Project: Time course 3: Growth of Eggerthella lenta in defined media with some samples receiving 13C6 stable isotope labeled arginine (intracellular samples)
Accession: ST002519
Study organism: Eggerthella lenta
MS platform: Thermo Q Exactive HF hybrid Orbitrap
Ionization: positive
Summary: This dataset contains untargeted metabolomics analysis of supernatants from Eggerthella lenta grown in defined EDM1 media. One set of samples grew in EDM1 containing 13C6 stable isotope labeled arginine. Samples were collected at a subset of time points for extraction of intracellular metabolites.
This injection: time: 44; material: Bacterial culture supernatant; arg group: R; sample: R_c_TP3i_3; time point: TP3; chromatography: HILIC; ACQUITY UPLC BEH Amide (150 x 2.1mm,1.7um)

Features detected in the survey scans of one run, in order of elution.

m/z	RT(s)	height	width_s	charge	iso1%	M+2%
90.0915	346	1.9e5	5	-	-	-
266.1533	346	1.3e5	3	-	-	-
267.1745	346	7.2e4	2	-	-	-
214.2044	346	5.7e4	41	-	-	-
322.0409	346	4.9e4	2	-	-	-
170.1290	346	4.9e4	19	-	-	-
584.8589	346	4.3e4	13	-	-	-
197.1683	347	9.2e4	9	-	-	-
214.1486	347	2.8e5	3	-	-	-
61.0399	347	2.4e5	25	-	-	-
214.0280	347	9.6e4	4	-	-	-
214.1377	347	5.5e4	9	-	-	-
134.1177	348	6.2e5	13	-	-	-
74.0602	348	4.7e5	5	-	-	-
419.3160	349	9.4e4	71	-	-	-
214.1306	349	8.2e4	12	-	-	-
196.1873	349	6.5e4	5	-	-	-
152.0708	349	6.2e4	4	-	-	-
540.3308	349	4.3e4	16	-	-	-
60.0446	349	4.8e5	12	-	-	-
120.0809	349	2.4e5	104	1	9	-
215.1043	349	1.1e5	10	-	-	-
140.9960	350	1.4e5	16	-	-	-
231.1301	350	7.0e4	13	-	-	-
231.1273	350	5.5e4	5	-	-	-
188.1289	350	4.3e4	11	-	-	-
576.3698	350	4.1e4	8	-	-	-
99.0136	350	3.9e4	6	-	-	-
214.1121	350	2.4e5	10	-	-	-
197.1686	350	7.5e4	4	-	-	-
214.0672	351	1.7e5	5	-	-	-
214.0506	352	8.7e4	9	-	-	-
214.1333	352	6.8e4	7	-	-	-
195.9936	352	4.4e4	19	-	-	-
78.0422	352	4.3e4	4	-	-	-
208.1818	352	3.9e4	5	-	-	-
214.0416	352	7.7e4	7	-	-	-
402.2336	352	6.2e4	5	-	-	-
214.1260	352	6.1e4	6	-	-	-
214.0568	353	7.2e4	11	-	-	-
141.9530	353	5.3e4	11	-	-	-
77.0390	354	6.4e5	7	-	-	-
197.1678	354	9.9e4	12	-	-	-
358.2074	354	8.7e4	6	-	-	-
208.1805	354	4.9e4	17	-	-	-
115.0867	354	4.1e5	77	-	-	-
198.1769	354	2.5e5	17	-	-	-
107.0704	354	1.1e5	111	-	-	-
277.1387	354	7.9e4	8	-	-	-
235.1187	354	5.0e4	6	-	-	-
139.9989	354	4.5e4	7	-	-	-
198.1959	355	7.7e4	14	-	-	-
186.1129	355	7.0e4	4	-	-	-
292.1754	355	6.1e4	3	-	-	-
214.0638	355	1.5e5	17	-	-	-
239.1495	355	4.5e4	13	-	-	-
240.2069	356	7.0e4	31	-	-	-
294.1735	356	5.9e4	29	-	-	-
462.1471	356	4.2e4	50	-	-	-
115.0949	356	4.1e4	26	-	-	-
137.9878	356	3.9e4	9	-	-	-
77.0389	356	6.2e5	4	-	-	-
314.1810	356	1.4e5	5	-	-	-
196.1176	356	6.4e4	7	-	-	-
324.1842	356	4.4e4	26	-	-	-
214.1190	357	1.1e5	6	-	-	-
154.1088	357	8.3e4	3	-	-	-
197.1684	357	8.3e4	13	-	-	-
93.0739	357	7.8e4	24	-	-	-
214.1288	357	6.2e4	3	-	-	-
195.1232	357	5.2e4	25	-	-	-
90.0551	358	4.3e5	75	-	-	-
214.1497	358	2.5e5	5	-	-	-
152.0475	358	7.9e4	32	-	-	-
150.0584	359	1.3e5	11	-	-	-
172.1196	359	9.9e4	4	-	-	-
196.1488	359	5.3e4	6	-	-	-
77.0389	359	6.6e5	2	1	7	-
214.0672	359	2.5e5	2	-	-	-
196.1615	360	2.2e5	10	-	-	-
118.0674	360	5.7e4	9	-	-	-
233.1219	360	5.5e4	6	-	-	-
214.0706	361	3.4e5	5	-	-	-
214.1121	361	2.7e5	5	-	-	-
214.0595	361	1.1e5	9	-	-	-
226.0904	361	1.1e5	3	-	-	-
118.0693	361	4.7e4	5	-	-	-
74.0985	361	9.5e4	3	-	-	-
214.1257	361	7.2e4	4	-	-	-
214.0444	361	6.8e4	7	-	-	-
258.1270	362	8.4e4	73	-	-	-
156.1021	362	4.3e4	14	-	-	-
273.2071	363	1.3e5	3	-	-	-
215.1039	363	1.1e5	23	-	-	-
228.2321	363	5.4e4	59	-	-	-
213.9746	363	5.0e4	59	-	-	-
78.0423	363	4.9e4	6	-	-	-
159.0264	363	4.3e4	3	-	-	-
60.0446	364	4.6e5	19	-	-	-
214.2116	364	4.1e4	15	-	-	-
